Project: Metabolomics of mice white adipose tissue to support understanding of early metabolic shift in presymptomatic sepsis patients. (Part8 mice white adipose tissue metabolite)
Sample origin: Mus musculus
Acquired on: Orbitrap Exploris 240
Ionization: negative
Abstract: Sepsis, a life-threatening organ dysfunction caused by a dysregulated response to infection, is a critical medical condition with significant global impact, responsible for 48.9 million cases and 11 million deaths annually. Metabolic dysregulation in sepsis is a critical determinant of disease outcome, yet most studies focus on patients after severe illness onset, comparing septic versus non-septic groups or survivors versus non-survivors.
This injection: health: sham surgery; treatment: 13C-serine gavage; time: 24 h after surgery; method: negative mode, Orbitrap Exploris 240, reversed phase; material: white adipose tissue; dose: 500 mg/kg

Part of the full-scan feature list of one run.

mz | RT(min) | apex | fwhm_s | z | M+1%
274.859 | 8.18 | 5.2e4 | 43 | - | -
165.844 | 8.18 | 4.4e4 | 33 | - | -
202.929 | 8.18 | 3.2e4 | 7 | - | -
174.908 | 8.19 | 7.5e4 | 64 | - | -
392.894 | 8.19 | 3.9e4 | 7 | - | -
159.008 | 8.19 | 3.5e4 | 28 | - | -
146.884 | 8.19 | 3.4e4 | 6 | - | -
100.953 | 8.19 | 3.3e4 | 28 | - | -
616.768 | 8.19 | 3.1e4 | 10 | - | -
102.934 | 8.20 | 8.1e4 | 5 | - | -
275.906 | 8.20 | 7.6e4 | 70 | - | -
302.912 | 8.20 | 5.7e4 | 52 | - | -
295.137 | 8.20 | 5.6e4 | 5 | - | -
598.854 | 8.20 | 4.8e4 | 26 | - | -
586.817 | 8.21 | 5.3e4 | 44 | - | -
514.893 | 8.21 | 5.2e4 | 51 | - | -
508.874 | 8.21 | 4.8e4 | 64 | - | -
348.839 | 8.21 | 4.0e4 | 36 | - | -
330.899 | 8.21 | 3.5e4 | 11 | - | -
474.835 | 8.22 | 1.4e5 | 87 | - | -
136.902 | 8.22 | 6.3e4 | 63 | - | -
375.843 | 8.22 | 6.0e4 | 86 | - | -
747.692 | 8.22 | 5.3e4 | 61 | - | -
242.082 | 8.22 | 4.1e4 | 3 | - | -
197.890 | 8.23 | 1.4e5 | 77 | - | -
486.786 | 8.23 | 6.2e4 | 31 | - | -
190.888 | 8.23 | 5.4e4 | 59 | - | -
511.827 | 8.23 | 4.4e4 | 30 | - | -
324.908 | 8.23 | 3.6e4 | 18 | - | -
468.817 | 8.23 | 3.3e4 | 6 | - | -
372.900 | 8.23 | 3.1e4 | 5 | - | -
458.862 | 8.24 | 4.9e4 | 51 | - | -
576.862 | 8.24 | 3.4e4 | 26 | - | -
388.874 | 8.25 | 1.4e5 | 61 | - | -
526.851 | 8.25 | 6.5e4 | 45 | - | -
83.931 | 8.25 | 4.1e4 | 18 | - | -
481.793 | 8.25 | 3.2e4 | 5 | - | -
519.778 | 8.25 | 3.1e4 | 16 | - | -
542.822 | 8.26 | 9.4e4 | 80 | - | -
465.787 | 8.26 | 6.7e4 | 60 | - | -
222.901 | 8.26 | 5.5e4 | 58 | - | -
179.903 | 8.26 | 3.1e4 | 5 | - | -
525.989 | 8.28 | 1.4e5 | 3 | - | -
130.937 | 8.28 | 9.4e4 | 10 | - | -
242.887 | 8.28 | 8.8e4 | 51 | - | -
444.022 | 8.28 | 8.5e4 | 3 | - | -
226.900 | 8.28 | 8.1e4 | 61 | - | -
523.774 | 8.28 | 5.5e4 | 62 | - | -
593.796 | 8.28 | 5.2e4 | 25 | - | -
147.947 | 8.28 | 4.8e4 | 47 | - | -
624.754 | 8.28 | 4.8e4 | 67 | - | -
669.749 | 8.28 | 4.7e4 | 49 | - | -
131.944 | 8.28 | 4.6e4 | 7 | - | -
198.932 | 8.28 | 4.2e4 | 78 | - | -
338.873 | 8.28 | 3.9e4 | 32 | - | -
237.873 | 8.28 | 3.8e4 | 19 | - | -
235.934 | 8.28 | 3.3e4 | 12 | - | -
141.936 | 8.28 | 3.2e4 | 15 | - | -
102.934 | 8.29 | 8.9e4 | 4 | - | -
222.950 | 8.29 | 8.1e4 | 52 | - | -
496.790 | 8.29 | 3.8e4 | 38 | - | -
477.778 | 8.29 | 3.7e4 | 52 | - | -
186.934 | 8.29 | 3.5e4 | 51 | - | -
534.805 | 8.30 | 1.7e5 | 60 | - | -
133.907 | 8.30 | 1.6e5 | 58 | - | -
602.793 | 8.30 | 1.3e5 | 48 | - | -
114.918 | 8.30 | 1.2e5 | 57 | - | -
256.921 | 8.30 | 3.4e4 | 39 | - | -
233.861 | 8.31 | 8.8e4 | 60 | - | -
257.176 | 8.31 | 6.6e4 | 3 | - | -
106.944 | 8.31 | 4.7e4 | 53 | - | -
309.857 | 8.31 | 4.2e4 | 54 | - | -
654.805 | 8.31 | 4.1e4 | 17 | - | -
130.984 | 8.31 | 3.2e4 | 26 | - | -
242.852 | 8.31 | 3.1e4 | 7 | - | -
126.905 | 8.32 | 3.3e4 | 32 | - | -
790.696 | 8.32 | 3.3e4 | 15 | - | -
482.790 | 8.33 | 1.6e5 | 81 | - | -
548.798 | 8.33 | 4.9e4 | 33 | - | -
121.923 | 8.33 | 4.3e4 | 52 | - | -
390.872 | 8.33 | 3.8e4 | 30 | - | -
532.789 | 8.33 | 3.5e4 | 15 | - | -
158.012 | 8.33 | 3.4e4 | 6 | - | -
87.925 | 8.33 | 3.3e4 | 16 | - | -
357.922 | 8.33 | 3.2e4 | 7 | - | -
299.824 | 8.33 | 3.2e4 | 5 | - | -
181.908 | 8.33 | 3.1e4 | 6 | - | -
223.901 | 8.34 | 9.2e4 | 5 | - | -
212.911 | 8.34 | 9.1e4 | 3 | - | -
209.923 | 8.34 | 7.4e4 | 40 | - | -
283.856 | 8.34 | 5.1e4 | 41 | - | -
163.978 | 8.34 | 4.8e4 | 55 | - | -
414.851 | 8.34 | 3.7e4 | 20 | - | -
102.957 | 8.34 | 3.6e4 | 9 | - | -
124.891 | 8.34 | 3.6e4 | 17 | - | -
602.765 | 8.34 | 3.2e4 | 15 | - | -
136.906 | 8.34 | 3.1e4 | 24 | - | -
378.918 | 8.35 | 9.2e4 | 62 | - | -
250.884 | 8.35 | 5.5e4 | 37 | - | -
237.873 | 8.35 | 4.3e4 | 26 | - | -
